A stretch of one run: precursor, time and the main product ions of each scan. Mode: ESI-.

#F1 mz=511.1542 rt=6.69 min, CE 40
490.998,"382" 471.012,"243" 451.005,"272" 449.734,"75" 430.986,"139" 410.997,"113" 390.987,"101" 383.001,"71" 375.182,"170" 364.990,"104" 362.989,"96" 361.727,"64" 329.173,"865" 326.990,"106" 307.196,"215" 307.001,"89" 306.922,"209" 302.110,"73" 300.980,"223" 283.000,"81" 276.993,"91" 273.754,"63" 271.005,"76" 259.005,"112" 245.118,"169" 238.935,"249" 223.136,"191" 213.995,"534" 213.968,"628" 170.945,"112" 159.872,"58" 137.096,"309" 112.985,"1000" 102.956,"684"

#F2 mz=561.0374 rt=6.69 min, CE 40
541.004,"448" 521.016,"632" 500.998,"392" 485.974,"366" 480.993,"378" 460.997,"349" 300.991,"1000" 112.986,"470" 68.995,"286" 59.013,"393"

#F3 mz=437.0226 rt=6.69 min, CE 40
417.000,"442" 397.001,"508" 391.144,"544" 376.996,"443" 373.004,"71" 369.228,"1000" 356.987,"294" 350.996,"75" 348.998,"80" 347.160,"96" 345.145,"213" 336.996,"171" 330.985,"103" 328.992,"101" 326.993,"157" 316.989,"111" 309.211,"89" 302.992,"107" 301.012,"106" 300.975,"101" 290.986,"279" 288.996,"182" 273.000,"173" 268.986,"76" 266.989,"78" 264.992,"72" 252.991,"94" 242.947,"71" 240.990,"101" 238.995,"75" 225.153,"166" 216.992,"117" 213.882,"174" 213.856,"701" 174.957,"109" 164.929,"213"

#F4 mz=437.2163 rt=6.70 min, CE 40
437.216,"1000" 417.000,"383" 396.991,"360" 391.144,"450" 376.994,"403" 369.228,"912" 368.986,"62" 356.996,"211" 347.157,"70" 345.144,"109" 336.989,"169" 330.986,"60" 328.990,"100" 326.992,"89" 313.013,"64" 309.211,"68" 309.000,"119" 302.988,"52" 301.013,"61" 300.973,"78" 297.001,"56" 293.006,"99" 290.984,"156" 288.994,"133" 272.999,"89" 266.987,"65" 264.992,"59" 252.993,"139" 240.993,"88" 232.918,"56" 225.149,"158" 216.991,"83" 174.957,"51" 164.926,"162" 154.994,"51" 78.958,"49"

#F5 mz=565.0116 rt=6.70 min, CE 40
565.020,"275" 545.007,"109" 524.996,"121" 504.993,"71" 465.001,"73" 428.725,"74" 381.023,"115" 341.005,"228" 336.999,"81" 327.206,"68" 320.999,"152" 314.990,"77" 300.982,"251" 236.107,"84" 213.895,"253" 213.869,"1000" 157.013,"136" 154.105,"79" 115.133,"75" 112.985,"111"

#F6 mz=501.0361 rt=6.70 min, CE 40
481.013,"1000" 461.001,"868" 441.000,"823" 420.996,"604" 412.988,"387" 400.995,"778" 380.992,"277" 360.995,"306" 354.983,"299" 337.014,"562" 317.004,"392" 300.971,"405" 297.001,"739" 290.991,"558" 276.991,"572" 190.995,"313" 159.187,"288" 116.995,"336" 101.024,"296" 59.013,"275" 57.034,"538"

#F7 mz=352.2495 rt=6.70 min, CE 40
352.251,"1000" 335.224,"56" 334.243,"23" 332.978,"16" 331.992,"46" 324.255,"16" 311.997,"25" 307.229,"56" 300.980,"54" 291.989,"17" 291.234,"68" 266.986,"27" 263.239,"22" 247.303,"14" 214.091,"200" 199.136,"15" 194.089,"13" 160.199,"14" 148.956,"20" 86.035,"12"

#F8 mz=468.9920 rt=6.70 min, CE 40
449.007,"721" 428.988,"697" 408.988,"532" 402.048,"112" 388.997,"418" 378.995,"144" 368.996,"214" 364.987,"193" 348.994,"281" 345.019,"141" 342.984,"113" 340.990,"194" 333.133,"156" 325.015,"118" 320.999,"172" 314.992,"303" 305.004,"220" 302.988,"180" 301.010,"329" 300.970,"239" 292.987,"131" 285.002,"136" 278.989,"237" 272.319,"120" 266.989,"157" 265.143,"654" 264.992,"358" 252.992,"222" 226.997,"112" 216.991,"133" 213.917,"791" 213.890,"1000" 204.990,"149" 112.986,"340" 108.991,"117" 68.995,"166"

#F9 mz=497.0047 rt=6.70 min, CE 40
484.420,"300" 477.006,"948" 457.017,"811" 437.005,"939" 417.005,"893" 396.992,"570" 376.987,"336" 373.015,"414" 368.987,"412" 361.166,"300" 353.002,"455" 350.993,"301" 348.995,"305" 340.988,"283" 333.000,"449" 312.991,"336" 304.822,"258" 302.989,"539" 300.979,"1000" 298.997,"298" 292.987,"379" 280.988,"387" 264.992,"259" 240.991,"317" 236.108,"436" 204.990,"262" 191.856,"320" 157.012,"684" 116.995,"312" 112.986,"353" 92.995,"345" 89.024,"326" 81.941,"248"

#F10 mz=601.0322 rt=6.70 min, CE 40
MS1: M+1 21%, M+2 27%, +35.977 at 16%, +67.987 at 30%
588.276,"430" 300.979,"1000" 300.917,"479" 89.097,"348"

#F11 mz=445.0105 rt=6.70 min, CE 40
445.008,"1000" 424.997,"553" 404.999,"344" 399.329,"190" 384.987,"337" 377.194,"332" 376.988,"103" 364.993,"439" 356.998,"100" 344.999,"126" 338.990,"74" 336.994,"98" 331.191,"255" 324.995,"178" 318.983,"118" 316.992,"105" 309.211,"149" 309.172,"81" 300.993,"254" 296.998,"129" 290.992,"196" 288.994,"90" 276.992,"68" 272.998,"61" 266.990,"88" 252.991,"78" 240.991,"131" 240.933,"119" 228.992,"68" 215.118,"149" 215.092,"563" 209.121,"76" 152.996,"69" 112.985,"447" 110.975,"104" 104.953,"150"

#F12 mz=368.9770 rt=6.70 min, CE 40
348.999,"203" 328.992,"240" 309.207,"58" 308.996,"71" 302.990,"44" 300.998,"91" 288.995,"84" 280.989,"42" 252.993,"55" 240.992,"42" 225.150,"109" 218.986,"269" 174.958,"40" 168.989,"1000" 164.927,"112" 118.992,"130" 83.050,"44"

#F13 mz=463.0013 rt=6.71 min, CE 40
462.996,"1000" 442.994,"482" 423.000,"501" 402.994,"406" 395.178,"97" 383.000,"298" 373.000,"86" 362.994,"148" 356.987,"92" 354.984,"96" 352.987,"82" 342.989,"120" 341.257,"68" 334.999,"69" 329.711,"78" 327.116,"134" 326.991,"156" 318.983,"74" 314.990,"178" 301.020,"90" 300.985,"267" 290.988,"109" 274.994,"72" 238.994,"76" 235.001,"79" 216.991,"74" 190.929,"114" 180.992,"66" 152.996,"216" 146.939,"155" 112.985,"117" 102.949,"189" 78.958,"98" 50.070,"62"

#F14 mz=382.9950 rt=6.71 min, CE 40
363.002,"1000" 342.995,"627" 334.999,"129" 322.998,"626" 316.989,"285" 315.163,"146" 314.992,"682" 302.993,"673" 301.001,"364" 294.983,"127" 283.004,"256" 278.989,"179" 276.992,"149" 274.995,"159" 266.991,"335" 264.992,"132" 262.996,"152" 259.002,"98" 256.988,"225" 248.999,"93" 247.001,"183" 244.988,"110" 242.990,"101" 238.996,"108" 228.993,"241" 226.994,"152" 216.990,"173" 206.989,"104" 190.993,"98" 178.965,"230" 178.950,"301" 159.181,"91" 150.954,"127" 140.997,"108" 116.996,"122" 110.975,"646"

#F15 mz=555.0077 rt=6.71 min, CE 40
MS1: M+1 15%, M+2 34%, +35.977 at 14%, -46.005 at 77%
555.001,"978" 515.015,"212" 494.997,"233" 455.006,"244" 430.997,"269" 390.983,"283" 301.023,"324" 300.982,"1000" 140.997,"234" 112.986,"201"

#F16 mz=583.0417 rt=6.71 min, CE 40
379.006,"46" 378.924,"87" 338.989,"49" 310.931,"303" 300.995,"96" 242.943,"472" 215.003,"295" 174.955,"1000" 146.960,"458" 112.986,"100"

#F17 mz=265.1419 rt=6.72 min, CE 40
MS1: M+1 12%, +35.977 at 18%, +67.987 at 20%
265.143,"1000" 251.127,"19" 249.111,"19" 247.134,"8" 247.095,"8" 244.988,"93" 237.147,"62" 224.996,"21" 221.154,"44" 217.120,"49" 216.989,"130" 215.108,"9" 214.995,"13" 204.993,"9" 197.154,"182" 197.005,"10" 194.989,"8" 178.992,"57" 176.998,"8" 169.125,"14" 128.997,"13" 112.986,"10" 96.959,"115" 79.957,"10"

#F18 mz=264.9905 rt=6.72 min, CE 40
264.989,"1000" 251.130,"53" 249.111,"61" 244.982,"335" 237.147,"175" 225.000,"57" 221.154,"153" 217.120,"156" 216.989,"446" 215.108,"37" 214.994,"31" 214.003,"161" 213.977,"49" 209.117,"27" 204.992,"26" 197.154,"551" 197.004,"32" 194.989,"30" 178.992,"192" 176.998,"32" 169.125,"34" 166.994,"23" 154.993,"26" 128.996,"35" 116.996,"28" 112.985,"45" 96.959,"346" 79.957,"23"

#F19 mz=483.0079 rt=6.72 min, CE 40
483.014,"1000" 463.012,"315" 443.005,"344" 422.999,"356" 402.994,"305" 383.002,"187" 376.988,"112" 374.992,"156" 362.994,"118" 358.998,"154" 356.984,"98" 347.237,"87" 347.189,"203" 338.989,"124" 326.993,"232" 318.984,"109" 310.159,"78" 300.996,"351" 290.992,"229" 288.993,"137" 279.012,"101" 274.993,"95" 273.002,"90" 240.991,"140" 223.002,"96" 216.991,"90" 191.032,"76" 190.993,"92" 158.991,"101"

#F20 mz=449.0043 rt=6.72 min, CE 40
449.008,"1000" 429.001,"364" 408.999,"367" 388.996,"298" 368.994,"234" 363.002,"56" 362.385,"53" 348.997,"173" 342.992,"58" 340.989,"115" 332.999,"60" 328.988,"76" 322.994,"59" 312.996,"60" 305.003,"65" 302.990,"188" 301.010,"118" 300.976,"60" 290.990,"122" 284.999,"144" 278.988,"57" 274.994,"52" 264.992,"126" 260.998,"67" 255.275,"53" 252.991,"73" 216.993,"58" 176.961,"81" 174.957,"113" 112.985,"107" 92.995,"105"

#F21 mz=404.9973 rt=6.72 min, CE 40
405.003,"1000" 385.001,"413" 376.986,"41" 364.995,"441" 356.988,"37" 344.990,"213" 337.245,"77" 324.989,"261" 318.987,"57" 316.992,"123" 314.990,"64" 304.991,"108" 300.985,"173" 298.997,"70" 297.000,"111" 290.990,"57" 288.992,"55" 281.004,"50" 278.991,"172" 276.993,"171" 266.990,"85" 260.999,"76" 252.992,"40" 248.998,"38" 240.993,"115" 238.997,"41" 228.991,"48" 216.990,"55" 204.991,"54" 202.994,"42" 178.993,"42" 140.997,"43" 116.996,"52" 92.995,"51" 68.995,"47" 59.013,"68"

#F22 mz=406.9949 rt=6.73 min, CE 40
387.000,"892" 366.994,"830" 358.998,"87" 346.991,"716" 342.986,"85" 340.985,"162" 338.992,"217" 326.993,"653" 322.998,"109" 321.003,"123" 318.989,"242" 316.990,"101" 307.003,"161" 302.986,"129" 300.991,"395" 298.998,"127" 290.985,"378" 286.996,"98" 280.988,"152" 276.991,"166" 271.006,"85" 268.989,"94" 252.991,"134" 250.995,"140" 240.990,"101" 228.993,"86" 221.007,"86" 214.264,"1000" 214.239,"134" 204.990,"73" 108.990,"109" 92.996,"121" 68.995,"77"

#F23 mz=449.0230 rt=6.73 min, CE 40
429.000,"1000" 409.000,"999" 388.996,"801" 381.228,"194" 368.992,"568" 361.001,"121" 352.089,"130" 348.998,"495" 340.991,"401" 338.992,"162" 323.000,"159" 320.996,"243" 314.990,"218" 313.242,"173" 313.146,"120" 305.002,"168" 302.989,"282" 298.997,"112" 290.989,"240" 284.998,"131" 276.993,"125" 266.989,"172" 264.993,"340" 252.992,"263" 233.006,"127" 216.030,"209" 216.005,"867" 208.986,"138" 203.030,"130" 176.998,"119" 176.963,"106" 154.991,"136" 154.166,"114" 116.996,"166" 112.985,"217" 92.995,"194"

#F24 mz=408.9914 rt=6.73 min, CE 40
388.995,"1000" 368.988,"849" 352.992,"116" 349.003,"458" 340.982,"546" 339.726,"105" 339.073,"110" 338.990,"130" 328.994,"444" 321.000,"390" 318.983,"177" 308.998,"185" 304.988,"203" 302.992,"400" 300.994,"733" 292.994,"116" 290.989,"183" 288.992,"187" 280.986,"188" 272.998,"164" 252.992,"334" 216.991,"207" 214.993,"126" 214.781,"427" 214.755,"976" 204.991,"200" 204.970,"144" 192.991,"131" 191.049,"103" 178.994,"115" 166.994,"127" 154.993,"114" 152.997,"288" 146.989,"125" 116.995,"163" 92.995,"211"

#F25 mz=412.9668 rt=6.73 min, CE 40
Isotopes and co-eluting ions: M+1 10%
392.996,"421" 372.997,"425" 368.976,"780" 364.991,"118" 362.423,"40" 352.993,"404" 348.995,"41" 344.987,"42" 333.001,"179" 326.991,"63" 324.992,"80" 312.997,"154" 306.988,"134" 304.987,"63" 302.989,"78" 300.986,"80" 297.000,"44" 292.985,"66" 288.992,"51" 278.990,"116" 276.992,"99" 268.989,"58" 266.989,"69" 264.994,"129" 256.986,"79" 247.002,"53" 240.991,"69" 228.992,"92" 218.986,"290" 216.990,"216" 216.962,"143" 204.990,"41" 178.994,"72" 168.988,"1000" 118.993,"114" 92.995,"46"

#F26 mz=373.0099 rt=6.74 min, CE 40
358.996,"59" 357.014,"414" 352.994,"1000" 332.991,"587" 324.997,"111" 312.988,"617" 304.989,"222" 304.916,"346" 302.987,"87" 300.997,"128" 292.990,"286" 286.997,"162" 284.995,"247" 282.983,"68" 276.991,"83" 266.986,"776" 264.989,"475" 248.997,"108" 245.007,"104" 240.992,"72" 236.999,"64" 228.989,"249" 226.994,"114" 225.010,"167" 216.989,"321" 214.994,"62" 208.978,"99" 204.989,"63" 192.991,"150" 174.955,"335" 154.992,"58" 146.988,"54" 146.960,"260" 116.996,"91" 92.995,"66" 68.995,"74"

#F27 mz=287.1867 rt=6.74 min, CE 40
287.187,"1000" 271.096,"53" 266.984,"829" 259.133,"113" 246.999,"221" 243.138,"67" 241.181,"317" 241.122,"66" 238.992,"84" 226.992,"208" 225.186,"195" 220.985,"65" 219.139,"231" 218.985,"144" 216.989,"179" 207.176,"43" 206.988,"43" 199.000,"37" 192.989,"33" 190.991,"58" 178.992,"74" 175.149,"42" 173.134,"41" 170.988,"36" 154.992,"79" 141.091,"39" 140.995,"39" 116.995,"73"

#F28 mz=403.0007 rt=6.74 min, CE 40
402.998,"1000" 383.000,"428" 362.996,"308" 354.994,"66" 342.989,"265" 336.994,"44" 335.227,"63" 334.995,"81" 323.001,"155" 316.989,"163" 314.992,"313" 305.955,"39" 303.011,"39" 302.988,"63" 300.992,"141" 298.995,"53" 297.000,"60" 295.003,"49" 286.997,"46" 278.989,"78" 276.993,"77" 274.996,"89" 266.985,"225" 264.991,"69" 247.001,"57" 240.992,"49" 235.002,"41" 228.992,"63" 216.991,"60" 214.787,"515" 192.990,"48" 178.994,"53" 174.904,"43" 116.996,"65" 92.995,"44" 68.995,"43"

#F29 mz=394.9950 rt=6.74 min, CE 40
374.999,"1000" 354.995,"829" 349.206,"177" 346.994,"134" 334.995,"577" 328.988,"235" 327.219,"324" 327.118,"239" 326.985,"369" 314.993,"718" 310.995,"102" 306.989,"319" 300.993,"186" 295.000,"108" 290.988,"122" 288.994,"168" 286.996,"127" 278.989,"138" 274.996,"102" 268.989,"190" 266.989,"185" 264.992,"137" 259.002,"150" 258.920,"159" 247.000,"103" 240.989,"327" 238.996,"206" 202.994,"153" 190.994,"93" 190.928,"874" 182.989,"92" 171.104,"112" 146.938,"931" 102.948,"661" 96.960,"114" 59.013,"225"

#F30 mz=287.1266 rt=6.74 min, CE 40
287.127,"782" 271.096,"61" 266.984,"1000" 259.131,"103" 246.999,"278" 243.137,"58" 243.100,"55" 241.181,"375" 241.122,"74" 238.994,"81" 237.013,"41" 226.992,"243" 225.186,"229" 220.984,"61" 219.138,"248" 218.984,"117" 216.989,"223" 215.119,"72" 215.092,"189" 207.175,"74" 206.988,"57" 198.999,"53" 192.990,"59" 190.991,"63" 178.992,"66" 154.992,"90" 141.091,"58" 116.995,"78"

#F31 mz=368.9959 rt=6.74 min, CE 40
348.988,"94" 328.981,"104" 308.996,"41" 288.987,"40" 218.986,"245" 168.989,"1000" 164.927,"48" 118.991,"120"

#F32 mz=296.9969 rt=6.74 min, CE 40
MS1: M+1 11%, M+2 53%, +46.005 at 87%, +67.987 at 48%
296.996,"1000" 279.201,"54" 276.989,"446" 268.985,"23" 264.988,"18" 256.983,"420" 253.055,"28" 248.996,"193" 247.001,"22" 240.991,"23" 237.000,"33" 230.987,"18" 229.183,"31" 228.989,"381" 226.994,"32" 209.003,"41" 190.995,"56" 188.998,"20" 180.991,"32" 178.994,"36" 160.977,"53" 149.010,"43" 140.996,"51" 132.980,"25" 116.995,"40" 92.927,"20" 68.995,"22"

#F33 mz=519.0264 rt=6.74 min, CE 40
499.004,"188" 479.002,"158" 459.004,"211" 457.306,"67" 438.999,"200" 375.007,"92" 355.001,"176" 334.998,"116" 314.992,"208" 310.999,"62" 301.011,"146" 264.991,"77" 252.996,"66" 214.119,"1000" 214.094,"84" 178.965,"116" 150.954,"59" 128.996,"69" 110.975,"143" 72.901,"70" 67.887,"65"

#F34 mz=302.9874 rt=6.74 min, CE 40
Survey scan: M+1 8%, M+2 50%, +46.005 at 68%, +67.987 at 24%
300.995,"139" 282.986,"1000" 262.998,"275" 254.990,"375" 252.992,"60" 242.988,"58" 236.997,"56" 235.002,"145" 226.994,"42" 223.002,"69" 216.989,"649" 214.992,"197" 214.167,"488" 214.143,"75" 204.991,"59" 166.994,"150" 166.925,"105" 154.993,"81" 116.995,"186" 112.986,"71" 92.995,"187"

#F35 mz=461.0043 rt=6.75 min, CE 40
461.008,"1000" 441.004,"623" 420.992,"420" 400.998,"344" 393.168,"85" 380.995,"286" 352.990,"201" 335.000,"82" 333.004,"216" 326.989,"89" 314.992,"242" 312.993,"142" 302.990,"90" 301.004,"352" 300.961,"174" 264.994,"114" 240.991,"102" 204.993,"84" 196.111,"66" 187.100,"108" 125.097,"85" 112.985,"88"

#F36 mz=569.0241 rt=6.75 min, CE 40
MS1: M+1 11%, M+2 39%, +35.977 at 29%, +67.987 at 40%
569.029,"520" 501.510,"185" 489.001,"196" 453.062,"163" 425.011,"349" 364.989,"346" 300.987,"1000" 297.001,"158" 153.019,"135" 102.988,"145" 99.963,"157" 64.967,"144"

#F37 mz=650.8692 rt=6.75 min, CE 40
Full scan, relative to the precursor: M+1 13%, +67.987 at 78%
536.683,"99" 464.554,"90" 319.709,"90" 301.016,"160" 300.974,"268" 214.210,"478" 214.184,"1000" 78.957,"93" 56.013,"84"

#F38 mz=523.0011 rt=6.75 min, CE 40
502.995,"447" 482.999,"429" 463.014,"210" 442.992,"334" 423.002,"370" 378.984,"312" 326.990,"341" 300.987,"828" 274.994,"232" 248.961,"238" 213.805,"219" 213.773,"513" 114.990,"300" 112.986,"1000" 71.085,"235"

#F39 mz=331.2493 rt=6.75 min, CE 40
331.254,"1000" 313.239,"69" 313.183,"28" 313.146,"20" 311.224,"16" 310.991,"168" 302.986,"50" 300.999,"23" 295.231,"19" 290.991,"257" 283.004,"19" 271.000,"48" 264.994,"28" 263.169,"34" 262.996,"35" 250.992,"45" 244.987,"35" 242.990,"30" 240.992,"39" 230.989,"19" 223.001,"22" 216.988,"45" 215.128,"115" 214.994,"19" 207.102,"26" 204.991,"20" 202.993,"16" 199.134,"19" 193.086,"17" 187.099,"15" 185.118,"104" 178.994,"27" 166.993,"17" 163.000,"16" 127.113,"15" 116.996,"22"

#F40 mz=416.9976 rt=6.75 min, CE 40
417.001,"1000" 399.070,"79" 396.991,"560" 376.994,"525" 373.242,"67" 370.075,"87" 356.989,"389" 350.783,"44" 349.201,"314" 348.992,"68" 336.997,"222" 328.990,"135" 326.992,"108" 316.990,"145" 310.997,"62" 309.001,"128" 306.984,"84" 302.991,"54" 300.984,"168" 293.003,"44" 290.984,"307" 288.994,"167" 286.994,"47" 278.991,"51" 271.002,"48" 268.986,"63" 266.987,"62" 252.992,"77" 248.997,"54" 240.992,"160" 238.996,"62" 222.036,"51" 216.992,"77" 202.995,"60" 194.989,"45" 142.993,"52"

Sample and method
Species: Triticum aestivum
MS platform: Thermo Q Exactive HF-X Orbitrap
Run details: material: grain; extract: 80% methanol; method: negative polarity, C18; strain: Zhoumai 22; cultivar: ZM22; sample source: wheat grains
Title: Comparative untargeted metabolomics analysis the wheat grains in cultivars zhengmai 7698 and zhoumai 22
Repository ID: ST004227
